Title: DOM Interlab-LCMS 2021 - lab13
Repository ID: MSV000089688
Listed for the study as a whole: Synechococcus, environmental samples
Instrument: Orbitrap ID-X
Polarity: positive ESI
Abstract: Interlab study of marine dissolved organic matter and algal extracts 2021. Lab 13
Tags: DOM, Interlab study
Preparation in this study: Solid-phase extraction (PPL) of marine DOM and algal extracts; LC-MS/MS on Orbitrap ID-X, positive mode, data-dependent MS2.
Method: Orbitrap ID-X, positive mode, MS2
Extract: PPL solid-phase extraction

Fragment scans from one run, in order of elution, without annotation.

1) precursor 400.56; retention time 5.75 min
400.68, 26
400.64, 37
400.61, 52
383.51, 75
365.52, 60
365.49, 100
351.46, 40
347.49, 47
347.46, 47
337.46, 56
333.43, 41
323.43, 42
319.43, 44
305.40, 52
287.38, 38
277.38, 32
259.35, 43

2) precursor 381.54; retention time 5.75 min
381.62, 46
381.58, 100
381.54, 48
365.49, 14
364.50, 27
363.51, 20
350.47, 19
349.49, 38
347.49, 15
332.44, 14
331.46, 13
321.46, 12
304.42, 17
196.29, 22
173.54, 12
164.23, 44

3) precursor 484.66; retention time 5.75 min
484.70, 100
484.66, 20
468.65, 17
468.62, 34
467.66, 27
467.62, 75
466.67, 13
450.59, 32
449.63, 41
449.59, 93
449.55, 26
435.56, 45
431.60, 40
431.56, 51
421.57, 33
417.53, 50
403.54, 34
389.51, 37
371.52, 30
371.48, 27
173.54, 39

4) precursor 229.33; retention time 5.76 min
215.30, 6
197.28, 26
179.25, 24
169.25, 100
151.23, 88
137.20, 32
133.20, 11
123.20, 28
115.15, 6
109.17, 16
107.16, 10
105.17, 18
95.18, 7
95.14, 6
91.14, 5
81.15, 7
79.13, 14
55.07, 15

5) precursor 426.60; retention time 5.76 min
426.67, 22
426.64, 100
426.60, 62
426.56, 31
409.56, 62
408.61, 20
408.57, 25
391.56, 19
391.53, 58
391.49, 21
377.50, 26
377.46, 13
373.50, 28
359.47, 24
345.48, 26
331.45, 27
331.41, 14
303.42, 20
173.54, 19

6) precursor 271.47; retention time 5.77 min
271.47, 100
271.44, 3
271.41, 3
271.38, 19
237.35, 3
230.38, 8
225.42, 17
211.31, 5
193.28, 4
179.25, 3
153.21, 3
151.22, 4
123.20, 2
111.15, 3
109.17, 4
99.19, 30

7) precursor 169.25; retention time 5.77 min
169.25, 9
152.26, 6
151.23, 41
133.20, 20
124.24, 12
123.20, 35
109.17, 38
107.16, 20
105.17, 23
95.18, 23
95.14, 24
91.14, 8
81.15, 17
81.11, 6
79.13, 66
67.12, 9
55.07, 100

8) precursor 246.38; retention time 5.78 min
246.43, 13
246.39, 8
215.30, 18
197.28, 66
186.33, 6
179.25, 18
172.30, 5
169.25, 100
151.23, 53
137.20, 17
133.20, 5
123.20, 14
109.17, 5
107.16, 6
105.17, 6
79.13, 6
55.07, 5

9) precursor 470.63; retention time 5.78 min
470.71, 15
470.67, 75
470.63, 54
453.63, 55
453.59, 82
435.60, 100
435.56, 81
421.53, 50
417.57, 70
417.53, 46
407.54, 35
403.54, 38
403.50, 38
393.51, 37
389.51, 41
375.48, 49
357.49, 48
329.46, 34

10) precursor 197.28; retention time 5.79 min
197.36, 56
197.31, 17
179.25, 25
169.25, 48
151.23, 100
137.20, 70
133.20, 20
123.20, 44
109.17, 37
107.16, 24
105.17, 23
95.18, 16
95.14, 17
91.14, 17
81.15, 24
81.11, 5
79.13, 33
55.07, 43

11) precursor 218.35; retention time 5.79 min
218.41, 10
201.31, 10
201.15, 7
173.24, 5
155.26, 100
115.19, 9
113.21, 18
97.16, 38
95.18, 13

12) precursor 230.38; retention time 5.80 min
230.42, 4
230.38, 100
230.35, 7
230.29, 4
202.32, 21
202.23, 2
196.23, 1
188.29, 4
188.23, 2
170.27, 4
170.26, 13
169.25, 4
155.22, 4
152.23, 11
146.86, 2
146.85, 2
144.22, 25
138.20, 4
135.24, 7
134.23, 7
124.21, 4
88.13, 4
55.07, 4

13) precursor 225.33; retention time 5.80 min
225.42, 30
225.38, 17
225.34, 16
207.31, 23
179.28, 17
173.54, 20
165.25, 100
162.17, 5
161.26, 12
153.21, 22
147.23, 17
123.17, 4
119.20, 17
109.17, 22
107.16, 30
105.17, 11
93.16, 13
91.14, 11
85.11, 7
85.04, 4
81.11, 4
55.07, 6

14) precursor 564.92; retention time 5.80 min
550.89, 16
549.88, 57
549.75, 21
549.70, 6
548.73, 7
535.72, 13
532.68, 13
531.68, 17
523.40, 7
517.65, 11
499.66, 8
499.62, 7
475.64, 8
302.40, 8
252.81, 6
247.83, 7
208.30, 8
178.29, 11
177.29, 21
173.54, 49
141.11, 7
136.21, 8
134.22, 26
133.22, 70
91.15, 7
90.15, 19
89.15, 100
87.13, 13
86.18, 8
85.11, 6
84.13, 7

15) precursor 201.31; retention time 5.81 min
201.34, 16
201.29, 9
201.15, 36
173.12, 11
155.26, 77
151.22, 18
146.85, 5
143.21, 13
137.23, 11
127.16, 4
123.20, 25
119.20, 9
115.19, 37
113.21, 32
97.16, 100
95.18, 35
81.15, 12
73.14, 7
71.12, 8
69.14, 11

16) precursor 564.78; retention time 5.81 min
564.92, 29
548.88, 14
547.88, 60
265.43, 5
221.36, 8
177.29, 26
173.54, 9
133.22, 80
131.20, 5
89.15, 100
87.13, 11

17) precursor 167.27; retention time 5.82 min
167.32, 35
167.27, 8
109.17, 83
107.19, 6
99.14, 7
96.16, 4
95.14, 100
85.04, 14
71.12, 5

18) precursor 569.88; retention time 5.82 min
569.88, 100
569.83, 8
569.79, 15
553.75, 4
552.76, 3
535.75, 3
535.71, 7
535.68, 7
534.74, 2
534.70, 4
521.65, 3
520.71, 2
519.67, 2
517.72, 4
517.68, 6
517.65, 3
516.70, 3
503.62, 2
499.66, 2
499.62, 2
489.66, 3
489.63, 3
485.59, 3
475.63, 2
475.59, 3
471.63, 3
457.60, 3
457.57, 3
443.54, 3
439.57, 2
425.54, 2
385.51, 2
369.46, 3
173.54, 16
144.22, 2
95.14, 2

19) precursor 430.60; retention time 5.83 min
430.69, 5
430.65, 30
430.62, 12
413.55, 26
395.56, 16
395.53, 49
381.50, 20
377.53, 11
377.50, 19
367.50, 15
363.47, 16
353.47, 15
349.47, 19
335.44, 19
317.42, 18
307.42, 10
285.36, 6
161.24, 12
117.17, 100
103.14, 52

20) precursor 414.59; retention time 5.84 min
399.65, 19
399.52, 47
381.53, 65
381.50, 100
367.47, 41
363.50, 56
363.47, 40
353.47, 47
349.47, 35
349.44, 43
335.44, 49
331.41, 18
321.42, 44
303.42, 37
303.39, 32
289.36, 15
275.36, 31
133.22, 35
89.15, 51

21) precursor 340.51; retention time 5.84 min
325.45, 20
324.47, 21
307.42, 23
295.47, 13
281.44, 100
280.43, 21
264.39, 12
263.41, 16
250.36, 12
247.34, 15
208.24, 34
203.33, 15
189.28, 12
182.23, 29
177.27, 12
140.21, 14
88.13, 25
80.13, 20

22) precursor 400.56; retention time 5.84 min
400.61, 48
400.59, 32
400.55, 38
383.51, 62
365.52, 60
365.48, 100
351.45, 48
347.49, 40
347.46, 29
337.46, 41
333.43, 38
323.43, 28
319.43, 39
305.40, 46
287.38, 33
259.35, 30

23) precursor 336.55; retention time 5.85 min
336.59, 8
336.55, 100
336.51, 5
336.48, 6
319.45, 2
318.52, 6
305.45, 2
305.42, 3
304.42, 2
277.39, 3
272.47, 2
243.35, 2
232.33, 2
231.33, 2
206.32, 2
173.54, 2

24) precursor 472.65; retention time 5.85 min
472.70, 25
472.67, 34
455.64, 29
455.61, 48
454.65, 13
438.58, 32
437.61, 54
437.58, 100
423.55, 43
419.59, 42
419.55, 58
419.51, 14
409.56, 44
405.56, 27
405.52, 54
405.48, 14
391.53, 49
387.49, 36
377.50, 43
373.46, 16
359.51, 26
359.47, 44

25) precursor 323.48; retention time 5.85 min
323.48, 8
306.44, 7
246.36, 7
186.28, 6
181.28, 5
180.28, 70
163.24, 4
144.21, 8
131.18, 4
121.20, 5
121.18, 8
120.20, 100
84.13, 23

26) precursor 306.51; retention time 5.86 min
306.55, 27
306.51, 100
306.47, 30
306.44, 19
275.41, 6
275.38, 4
274.42, 4
246.36, 16
206.32, 43
173.54, 4
166.25, 14
149.21, 35
137.20, 4
135.21, 4
127.16, 2
121.18, 13
105.14, 4
85.15, 5

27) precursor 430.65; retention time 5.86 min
430.65, 20
413.61, 10
413.55, 9
395.56, 10
395.53, 18
381.50, 6
377.53, 5
377.50, 8
367.50, 7
363.47, 10
349.47, 8
335.44, 9
317.42, 7
161.24, 12
147.21, 5
117.17, 100
103.18, 7
103.14, 41

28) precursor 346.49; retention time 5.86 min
346.58, 33
346.54, 100
346.51, 9
328.52, 4
311.46, 4
311.42, 8
297.39, 5
283.40, 4
269.37, 4
251.34, 5
233.31, 4
201.32, 6
173.30, 17
146.26, 8
86.18, 6
72.15, 6

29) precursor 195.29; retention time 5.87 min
195.29, 100
195.28, 14
195.27, 18
182.23, 9
177.27, 27
157.21, 11
154.20, 50
154.10, 4
149.24, 64
140.17, 20
138.20, 12
135.21, 36
135.18, 10
131.22, 10
121.22, 12
121.18, 15
114.08, 8
111.15, 31
110.07, 7
107.19, 24
93.16, 26
91.14, 12
89.15, 24
85.11, 36
79.13, 17
69.07, 4
55.07, 6

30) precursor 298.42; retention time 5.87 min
298.53, 16
298.50, 36
298.48, 30
298.42, 20
281.47, 16
281.42, 12
281.38, 9
280.43, 9
280.40, 10
266.37, 17
263.39, 12
238.34, 11
231.29, 4
206.29, 11
147.25, 50
103.18, 41
59.11, 100

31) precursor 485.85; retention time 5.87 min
485.85, 100
485.74, 1
485.70, 3
469.81, 1
469.64, 3
469.60, 2
468.81, 2
468.65, 1
467.82, 4
453.79, 1
451.61, 5
451.57, 4
433.58, 3
419.51, 2
405.56, 2
373.66, 3
372.66, 15
355.61, 6
340.60, 2
322.57, 4
259.46, 9
242.42, 10
227.40, 6
209.37, 5
173.54, 3
114.20, 9
96.18, 2

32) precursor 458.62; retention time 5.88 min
443.59, 42
425.60, 44
425.57, 100
411.54, 35
407.57, 30
407.54, 52
397.54, 30
393.51, 56
379.51, 34
375.48, 32
365.48, 40
361.49, 26
351.46, 22
347.46, 39
319.43, 24
173.54, 27

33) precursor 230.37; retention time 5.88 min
230.38, 17
213.32, 19
195.30, 100
177.27, 21
149.24, 22
135.21, 7
107.19, 5
85.11, 5

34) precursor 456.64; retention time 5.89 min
456.68, 25
456.64, 40
439.60, 58
439.56, 23
421.60, 23
421.57, 100
421.53, 29
407.54, 37
407.50, 16
403.57, 29
403.54, 39
389.51, 38
375.52, 38
371.48, 28
361.49, 37
343.46, 29
315.43, 24
173.54, 39

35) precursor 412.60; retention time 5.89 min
412.61, 100
412.57, 28
395.56, 15
395.53, 30
394.58, 51
394.54, 15
380.51, 15
377.53, 27
377.50, 32
363.47, 16
359.50, 14
349.47, 19
335.44, 12
331.45, 17
317.42, 16
289.39, 13

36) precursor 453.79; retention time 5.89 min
453.79, 100
453.72, 1
453.67, 7
453.64, 6
437.61, 3
437.58, 6
436.77, 5
436.59, 6
435.76, 24
435.61, 3
422.56, 3
419.59, 5
419.55, 6
417.74, 1
401.56, 3
373.50, 3
336.56, 7
326.60, 5
226.42, 6
210.36, 16
209.37, 17
100.21, 11

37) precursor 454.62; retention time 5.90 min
454.80, 100
454.69, 15
454.66, 32
454.62, 30
437.62, 13
437.58, 33
436.77, 28
436.59, 12
422.57, 12
419.59, 20
419.55, 31
419.51, 6
405.52, 15
401.56, 14
401.52, 14
391.53, 12
387.49, 10
377.50, 11
373.50, 13
359.47, 14
173.54, 11

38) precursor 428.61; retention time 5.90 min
428.61, 29
428.58, 35
411.57, 50
411.54, 43
393.54, 100
393.51, 73
379.52, 26
379.48, 32
375.52, 42
365.49, 29
361.49, 38
347.49, 36
347.46, 34
343.46, 28
333.46, 36
315.44, 31

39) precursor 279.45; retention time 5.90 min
279.45, 9
279.41, 15
279.37, 22
219.37, 4
219.27, 11
180.28, 76
132.23, 12
120.20, 100
72.15, 83

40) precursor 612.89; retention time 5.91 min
216.34, 8
185.28, 9
184.28, 100
170.25, 10
142.23, 23
125.18, 14
124.20, 14
110.17, 5
